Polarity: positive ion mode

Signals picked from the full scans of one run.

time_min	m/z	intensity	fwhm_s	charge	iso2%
17.78	728.585	7.9e1	4	-	-
17.78	761.591	6.9e1	5	-	-
17.78	610.189	6.8e1	7	-	-
17.78	398.365	5.8e1	3	-	-
17.78	684.207	5.5e1	5	-	-
17.78	409.353	1.5e2	5	-	-
17.78	423.364	1.4e2	12	-	-
17.78	431.336	1.2e2	30	-	-
17.78	555.461	1.2e2	7	-	-
17.78	569.465	1.1e2	3	-	-
17.78	391.299	1.0e2	7	-	-
17.78	368.312	7.7e1	11	-	-
17.78	717.574	7.6e1	6	-	-
17.79	433.354	1.6e2	19	-	-
17.79	637.631	1.3e2	3	-	-
17.79	920.720	1.1e2	5	-	-
17.79	525.861	8.4e1	3	-	-
17.79	667.564	8.2e1	4	-	-
17.79	542.563	7.0e1	22	-	-
17.79	354.293	5.7e1	3	-	-
17.80	661.637	1.3e2	5	-	-
17.80	482.834	8.3e1	3	-	-
17.81	445.802	1.6e2	2	-	-
17.82	416.792	1.1e2	3	-	-
17.83	462.824	1.1e2	2	-	-
17.83	103.964	1.0e2	3	-	-
17.83	137.971	6.3e1	7	-	-
17.84	126.970	5.2e1	3	-	-
17.85	158.010	1.4e2	10	-	-
17.85	139.997	7.3e1	3	-	-
17.85	302.872	7.1e1	3	-	-
17.85	279.865	7.0e1	3	-	-
17.85	253.842	6.2e1	4	-	-
17.86	277.869	1.4e2	5	-	-
17.86	398.769	6.9e1	6	-	-
17.86	253.848	5.3e1	8	-	-
17.87	241.892	1.2e2	6	1	-
17.87	130.014	9.5e1	11	-	-
17.87	163.996	6.1e1	2	-	-
17.88	156.977	1.1e2	11	-	-
